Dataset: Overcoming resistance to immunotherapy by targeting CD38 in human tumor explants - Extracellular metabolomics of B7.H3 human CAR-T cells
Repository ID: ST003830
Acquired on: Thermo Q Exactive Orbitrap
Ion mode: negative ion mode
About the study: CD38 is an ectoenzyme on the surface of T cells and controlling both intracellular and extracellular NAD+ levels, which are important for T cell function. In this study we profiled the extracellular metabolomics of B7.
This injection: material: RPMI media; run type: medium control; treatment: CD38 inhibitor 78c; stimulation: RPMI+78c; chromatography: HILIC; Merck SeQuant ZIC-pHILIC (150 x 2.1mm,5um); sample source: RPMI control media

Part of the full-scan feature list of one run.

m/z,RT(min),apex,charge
117.034,4.70,4.4e6,-
172.957,4.70,2.8e6,-
110.975,4.72,3.2e6,-
639.151,4.80,1.0e7,-
229.130,4.80,4.9e6,-
351.101,4.84,8.5e6,1
111.020,4.84,4.5e6,-
194.045,4.84,4.1e6,1
307.112,4.86,2.1e8,1
640.154,4.86,3.1e6,1
164.071,4.88,2.6e8,1
229.134,4.88,3.0e7,1
703.213,4.88,1.1e7,1
147.045,4.88,8.6e6,1
243.061,4.88,4.6e6,-
174.098,4.90,2.1e7,-
273.124,4.90,4.7e6,1
144.066,4.90,3.6e6,-
147.045,4.93,7.1e6,-
166.017,4.95,2.4e7,1
292.139,5.11,1.3e7,1
181.050,5.11,5.0e6,1
202.108,5.13,4.1e6,-
94.980,5.14,2.0e7,-
135.031,5.24,1.9e7,1
91.040,5.24,3.6e6,-
94.980,5.32,2.0e7,-
89.024,5.34,1.7e7,-
200.056,5.36,3.1e6,-
171.077,5.38,4.7e6,1
137.104,5.39,8.2e6,-
129.019,5.39,3.1e6,-
147.029,5.43,2.7e7,1
303.052,5.43,1.6e7,1
130.082,5.43,4.1e6,-
302.056,5.43,3.9e6,-
259.045,5.43,3.4e6,1
130.091,5.45,4.0e6,-
251.003,5.47,4.0e6,-
131.090,5.49,4.7e7,1
244.050,5.49,4.0e6,-
130.087,5.51,7.0e8,1
89.024,5.51,9.8e7,-
245.047,5.51,1.7e7,1
137.104,5.51,1.6e7,-
89.024,5.60,1.1e8,-
192.048,5.64,4.7e6,-
333.091,5.64,4.2e6,1
90.027,5.68,4.4e6,-
192.048,5.89,3.7e6,1
333.091,5.89,3.4e6,1
130.082,5.89,3.2e6,-
89.024,5.95,1.3e8,-
245.047,5.95,2.9e6,-
130.087,5.97,5.6e8,-
305.051,5.97,1.8e7,1
137.104,5.97,1.3e7,-
175.024,5.97,4.2e6,1
270.975,5.97,3.9e6,-
221.012,5.97,3.8e6,-
245.030,5.97,3.4e6,1
94.980,6.01,7.9e6,-
165.076,6.05,3.4e6,-
263.094,6.06,4.9e6,1
90.027,6.06,4.5e6,-
89.024,6.22,1.4e8,-
94.980,6.22,5.2e6,-
203.082,6.29,4.7e7,1
320.062,6.31,8.4e6,-
302.051,6.31,5.1e6,-
142.998,6.31,4.9e6,1
221.012,6.31,3.9e6,-
247.062,6.31,3.0e6,1
187.041,6.33,1.7e8,1
186.045,6.33,4.4e7,-
148.043,6.33,3.4e7,1
289.037,6.33,3.0e6,-
89.024,6.35,1.3e8,-
154.057,6.35,3.3e6,-
219.068,6.45,2.0e7,1
279.059,6.45,2.9e6,1
218.071,6.47,4.7e6,1
181.071,6.50,2.8e6,-
89.024,6.52,1.1e8,-
254.015,6.52,3.3e6,1
242.078,6.52,2.9e6,-
243.062,6.81,3.6e6,1
187.042,6.95,6.0e6,1
146.966,6.97,5.2e6,-
213.012,7.09,4.4e6,1
128.035,7.14,1.8e9,1
257.077,7.14,2.5e7,1
279.059,7.14,1.3e7,1
173.009,7.16,1.2e8,1
239.059,7.16,1.4e7,1
111.008,7.16,1.0e7,1
129.032,7.16,6.4e6,1
129.019,7.16,6.3e6,1
323.061,7.16,4.2e6,1
291.035,7.16,3.2e6,-
201.040,7.16,2.9e6,-
189.040,7.18,3.7e7,1
124.991,7.18,2.4e7,-
147.029,7.18,1.5e7,1
101.024,7.18,7.3e6,-
119.035,7.18,6.1e6,1
128.029,7.18,4.9e6,-
124.988,7.18,4.2e6,-
187.024,7.18,4.0e6,-
87.008,7.18,3.8e6,-
150.017,7.20,5.9e6,-
136.040,7.20,5.9e6,-
75.008,7.20,5.6e6,-
172.025,7.20,3.8e6,-
159.010,7.22,3.6e6,-
116.071,7.24,2.1e8,1
122.085,7.24,7.8e6,-
175.024,7.24,5.1e6,1
199.024,7.24,2.8e6,1
276.108,7.28,5.0e6,1
275.040,7.28,2.9e6,1
89.024,7.30,1.5e7,-
120.070,7.30,4.0e6,-
151.026,7.31,3.9e7,1
115.059,7.33,5.9e6,-
233.030,7.37,1.6e7,1
115.003,7.37,7.9e6,1
120.070,7.39,6.2e6,-
126.905,7.39,5.0e6,-
114.056,7.41,1.3e8,1
130.087,7.41,1.2e7,-
191.019,7.43,1.9e7,1
89.024,7.43,1.4e7,-
129.019,7.43,1.3e7,1
294.993,7.43,5.6e6,1
372.970,7.47,4.2e6,1
305.051,7.53,1.1e7,1
255.062,7.53,4.7e6,1
245.077,7.53,3.4e6,1
151.061,7.54,6.1e6,1
421.115,7.56,4.4e6,1
202.048,7.58,5.2e6,-
215.019,7.58,3.6e6,1
383.122,7.60,6.0e6,1
443.012,7.60,3.3e6,1
180.066,7.62,1.6e8,1
261.061,7.62,5.0e7,1
190.093,7.62,1.2e7,-
171.029,7.62,9.1e6,1
342.119,7.62,5.3e6,1
365.035,7.62,4.4e6,1
217.035,7.62,3.1e6,1
265.073,7.64,5.7e6,1
573.115,7.64,2.8e6,1
94.980,7.70,1.6e7,-
105.019,7.70,1.5e7,1
375.073,7.70,5.8e6,1
219.031,7.72,7.3e6,1
214.035,7.72,4.5e6,1
361.007,7.83,3.1e6,1
449.110,7.87,6.8e6,1
293.068,7.91,5.2e7,1
292.072,7.91,1.3e7,-
469.100,7.97,9.3e6,1
114.056,7.97,7.7e6,-
379.068,7.97,6.3e6,1
190.035,7.99,5.1e7,1
130.014,7.99,3.3e7,1
113.024,7.99,8.9e6,-
179.056,7.99,7.9e6,-
71.014,7.99,4.8e6,-
367.105,8.01,2.8e8,1
366.109,8.01,6.7e7,-
370.098,8.01,2.3e7,1
555.154,8.01,1.1e7,1
101.024,8.01,5.8e6,-
143.035,8.01,3.0e6,-
403.060,8.01,2.9e6,1
378.084,8.02,9.1e6,1
113.024,8.02,7.8e6,1
283.029,8.02,7.6e6,1
135.030,8.02,7.3e6,-
554.158,8.02,5.1e6,-
493.099,8.04,7.9e6,1
173.093,8.04,3.9e6,1
89.024,8.06,1.9e7,-
161.045,8.06,6.3e6,1
127.003,8.08,7.9e7,1
170.993,8.08,5.8e7,1
272.088,8.08,4.2e6,1
352.105,8.08,3.5e6,1
323.078,8.10,3.0e7,1
322.082,8.10,7.0e6,-
327.046,8.14,4.2e6,1
361.058,8.14,3.0e6,1
351.073,8.22,4.3e7,1
350.077,8.22,1.0e7,-
331.047,8.24,3.6e6,1
130.087,8.25,5.2e6,-
362.053,8.25,2.9e6,1
369.120,8.27,3.2e6,1
290.087,8.29,2.7e7,1
164.038,8.31,9.4e6,-
353.089,8.35,4.1e7,1
94.980,8.35,2.0e7,-
352.093,8.35,1.1e7,-
324.098,8.35,7.4e6,-
371.136,8.35,6.8e6,1
157.036,8.35,4.4e6,1
325.094,8.37,3.1e7,1
181.071,8.39,7.1e7,1
201.051,8.41,1.1e7,1
262.995,8.41,6.9e6,1
260.997,8.41,5.8e6,1
80.917,8.41,5.0e6,-
78.919,8.41,4.4e6,-
201.040,8.41,3.1e6,1
136.033,8.43,3.6e6,-
217.048,8.45,1.1e7,1
355.104,8.45,9.3e6,1
167.021,8.45,5.6e6,1
285.045,8.45,4.9e6,-
173.009,8.47,2.1e7,1
89.024,8.48,1.0e7,-
239.003,8.50,3.5e6,-
197.807,8.52,8.0e6,-
195.810,8.52,6.0e6,-
160.842,8.52,5.6e6,-
162.839,8.52,4.2e6,-
338.077,8.52,4.2e6,-
199.804,8.52,4.1e6,-
135.030,8.54,4.7e8,1
165.040,8.54,2.2e8,1
339.073,8.54,1.7e7,1
279.052,8.56,3.2e8,1
309.063,8.56,1.3e8,1
308.066,8.56,3.0e7,-
89.024,8.56,1.6e7,-
327.056,8.56,6.6e6,-
307.047,8.58,3.3e8,1
163.024,8.58,2.8e8,1
335.042,8.58,1.5e8,1
337.058,8.58,8.5e7,1
306.051,8.58,8.2e7,-
278.056,8.58,8.2e7,-
334.046,8.58,3.8e7,-
336.061,8.58,2.4e7,-
263.057,8.58,1.4e7,1
329.072,8.58,2.9e6,-
103.003,8.60,6.4e7,1
352.093,8.60,5.4e6,-
98.967,8.60,5.2e6,-
291.052,8.60,4.1e6,-
323.078,8.62,6.4e7,1
353.089,8.62,2.2e7,1
322.082,8.62,1.6e7,-
96.969,8.62,1.6e7,-
260.979,8.62,6.9e6,-
258.981,8.62,6.3e6,-
242.066,8.62,6.1e6,-
343.088,8.62,3.6e6,-
351.073,8.64,7.7e7,1
350.077,8.64,1.9e7,-
280.103,8.64,3.2e6,-
89.024,8.66,2.1e7,-
283.029,8.68,4.2e6,1
245.077,8.68,3.4e6,-
319.006,8.70,7.9e6,1
129.038,8.71,5.1e6,-
89.024,8.75,2.4e7,-
129.019,8.75,5.8e6,-
145.007,8.75,3.3e6,-
190.035,8.77,1.3e7,1
333.063,8.77,5.1e6,-
290.087,8.77,3.9e6,1
92.928,8.79,2.9e6,-
145.014,8.81,5.9e8,1
118.051,8.81,1.2e7,-
214.997,8.81,1.0e7,-
180.990,8.81,7.0e6,1
216.993,8.81,3.3e6,-
115.003,8.83,1.7e7,1
174.040,8.83,6.9e6,-
144.006,8.83,4.9e6,-
99.008,8.83,3.6e6,-
128.035,8.85,1.8e8,1
379.068,8.85,1.7e7,1
163.024,8.85,1.7e7,-
219.050,8.85,5.6e6,-
378.072,8.85,4.4e6,-
158.082,8.85,3.1e6,-
147.029,8.85,2.9e6,-
142.998,8.85,2.9e6,-
129.019,8.87,6.2e7,1
191.019,8.87,3.1e7,1
308.098,8.87,2.0e7,1
215.043,8.87,1.3e7,-
219.033,8.87,6.5e6,-
215.018,8.87,4.0e6,-
154.062,8.89,9.6e7,1
118.051,8.89,3.1e7,1
117.019,8.89,7.2e6,-
130.062,8.89,3.1e6,-
215.032,8.91,1.5e9,1
105.019,8.91,8.4e6,-
163.073,8.91,7.7e6,-
164.012,8.91,3.5e6,-
96.970,8.92,2.0e7,-
231.061,8.92,1.1e7,1
197.022,8.92,5.6e6,-
217.018,8.92,3.9e6,-
166.027,8.92,3.0e6,-
217.020,8.92,2.9e6,-
215.024,8.94,7.3e6,-
226.996,8.94,6.2e6,-
294.082,8.96,6.2e6,1
96.969,8.98,2.9e7,-
98.967,8.98,1.1e7,-
161.009,8.98,7.8e6,-
82.954,8.98,3.1e6,-
71.014,9.00,9.6e6,-
365.052,9.00,4.5e6,1
165.040,9.02,7.2e8,1
89.024,9.02,4.5e7,-
130.051,9.02,2.6e7,1
195.050,9.02,1.5e7,1
119.035,9.02,8.3e6,-
307.114,9.02,3.7e6,1
337.058,9.02,3.6e6,-
353.089,9.04,2.3e8,1
339.073,9.04,1.9e8,1
352.093,9.04,5.7e7,-
338.077,9.04,4.6e7,-
94.980,9.04,1.4e7,-
143.035,9.04,1.2e7,-
88.040,9.04,9.9e6,-
369.084,9.04,3.3e6,-
131.035,9.06,7.9e6,-
533.151,9.08,8.2e6,1
541.137,9.08,4.3e6,1
130.087,9.08,3.5e6,-
75.008,9.08,3.3e6,-
89.024,9.10,6.9e7,1
331.047,9.10,4.2e6,1
269.087,9.10,3.3e6,1
85.029,9.12,8.1e6,-
179.056,9.13,7.0e7,1
113.024,9.13,5.8e7,1
119.035,9.13,1.7e7,1
359.119,9.13,1.5e7,1
89.024,9.15,7.1e7,1
71.014,9.15,2.7e7,-
143.035,9.15,1.9e7,1
149.045,9.15,4.8e6,1
161.045,9.17,6.5e7,1
101.024,9.17,4.2e7,1
295.042,9.17,2.1e7,1
131.035,9.17,1.5e7,1
87.008,9.17,7.6e6,-
125.024,9.17,6.2e6,1
95.014,9.17,3.5e6,-
83.014,9.17,3.1e6,-
94.980,9.19,2.1e7,-
547.167,9.19,6.6e6,1
367.105,9.23,1.0e8,1
366.108,9.23,2.5e7,-
555.154,9.23,5.4e6,1
554.158,9.23,2.9e6,-
351.073,9.25,4.7e6,1
203.020,9.25,2.9e6,-
325.125,9.27,4.0e7,1
145.055,9.27,3.8e6,-
323.078,9.27,3.0e6,1
333.110,9.27,3.0e6,1
321.063,9.29,5.6e6,1
145.061,9.31,7.4e8,1
146.065,9.31,4.1e7,1
146.059,9.31,5.4e6,1
131.046,9.31,3.2e6,-
127.051,9.33,5.1e7,1
195.050,9.33,3.7e7,1
383.100,9.33,1.6e7,1
313.112,9.33,1.5e7,1
167.043,9.33,8.5e6,1
382.103,9.33,3.9e6,-
124.007,9.34,1.4e7,-
379.068,9.34,1.3e7,1
378.072,9.34,3.5e6,-
145.057,9.34,3.1e6,-
293.098,9.36,2.9e6,1
363.073,9.38,1.5e7,1
362.077,9.38,3.7e6,-
142.998,9.38,3.6e6,1
124.007,9.40,1.4e7,-
226.996,9.40,3.7e6,1
349.058,9.40,3.7e6,1
266.087,9.40,3.0e6,1
130.087,9.42,3.4e6,-
131.046,9.46,9.6e7,1
359.042,9.46,6.5e7,1
